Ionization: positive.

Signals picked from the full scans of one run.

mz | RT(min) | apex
119.048 | 0.87 | 7.3e4
147.044 | 0.87 | 6.5e4
266.033 | 0.88 | 3.9e4
216.055 | 1.01 | 6.7e4
132.102 | 1.01 | 5.7e4
214.919 | 1.02 | 8.5e5
84.960 | 1.02 | 8.4e5
344.878 | 1.02 | 1.5e5
232.930 | 1.02 | 9.4e4
298.044 | 1.02 | 9.2e4
97.992 | 1.02 | 7.4e4
268.103 | 1.27 | 4.4e4
214.090 | 1.30 | 6.3e4
152.056 | 1.49 | 7.4e4
291.070 | 1.50 | 3.2e5
137.047 | 1.50 | 3.5e5
559.150 | 1.50 | 1.2e5
307.045 | 1.50 | 1.0e5
84.960 | 1.52 | 8.2e5
214.919 | 1.52 | 8.0e5
474.838 | 1.52 | 1.7e5
186.924 | 1.52 | 1.7e5
344.878 | 1.52 | 1.4e5
238.886 | 1.52 | 8.6e4
298.044 | 1.52 | 8.2e4
599.085 | 1.52 | 4.3e4
173.078 | 1.68 | 5.3e4
143.998 | 1.73 | 2.0e5
120.082 | 1.91 | 2.4e6
166.086 | 1.91 | 4.4e5
103.055 | 1.91 | 3.9e5
250.038 | 1.91 | 6.7e4
369.110 | 1.91 | 4.7e4
95.049 | 1.91 | 4.5e4
118.065 | 1.91 | 4.2e4
320.096 | 1.94 | 6.9e4
367.150 | 1.94 | 5.2e4
488.235 | 1.97 | 7.8e4
364.873 | 2.01 | 5.0e4
214.919 | 2.02 | 8.1e5
84.960 | 2.02 | 7.9e5
474.837 | 2.02 | 1.8e5
186.924 | 2.02 | 1.6e5
344.878 | 2.02 | 1.4e5
232.930 | 2.02 | 9.2e4
298.044 | 2.02 | 6.5e4
279.095 | 2.02 | 5.1e4
217.104 | 2.11 | 4.2e5
230.141 | 2.13 | 9.2e4
232.157 | 2.23 | 1.5e5
417.244 | 2.23 | 5.1e4
365.213 | 2.23 | 6.6e4
148.113 | 2.34 | 5.0e4
485.359 | 2.34 | 3.9e4
188.071 | 2.34 | 1.0e6
146.060 | 2.34 | 1.3e5
118.066 | 2.34 | 6.3e4
205.097 | 2.34 | 3.9e4
475.917 | 2.44 | 4.1e4
214.919 | 2.52 | 8.6e5
84.960 | 2.52 | 7.8e5
186.924 | 2.52 | 1.6e5
344.878 | 2.52 | 1.5e5
232.929 | 2.52 | 9.2e4
279.096 | 2.52 | 5.6e4
298.044 | 2.52 | 5.5e4
510.585 | 2.54 | 8.5e4
652.806 | 2.62 | 1.2e5
207.150 | 2.62 | 4.1e4
316.212 | 2.62 | 1.3e5
310.201 | 2.64 | 1.1e5
235.181 | 2.85 | 1.9e5
599.850 | 2.95 | 5.1e4
400.242 | 2.95 | 3.9e4
214.919 | 3.02 | 8.3e5
84.961 | 3.02 | 7.4e5
186.924 | 3.02 | 1.6e5
232.929 | 3.02 | 8.8e4
298.044 | 3.02 | 4.4e4
258.215 | 3.08 | 5.2e4
470.761 | 3.13 | 3.8e4
182.191 | 3.18 | 1.2e5
805.386 | 3.44 | 3.8e4
214.919 | 3.52 | 8.2e5
84.960 | 3.52 | 7.2e5
186.924 | 3.52 | 1.6e5
344.878 | 3.52 | 1.5e5
232.930 | 3.52 | 8.8e4
298.044 | 3.52 | 3.9e4
218.212 | 3.55 | 1.0e5
695.881 | 3.61 | 4.5e4
233.080 | 3.62 | 1.4e5
125.987 | 3.81 | 1.7e5
734.470 | 3.87 | 2.9e6
756.450 | 3.87 | 9.1e5
576.375 | 3.87 | 8.4e5
734.744 | 3.87 | 1.7e5
716.456 | 3.87 | 1.5e5
558.362 | 3.87 | 1.3e5
734.960 | 3.87 | 6.5e4
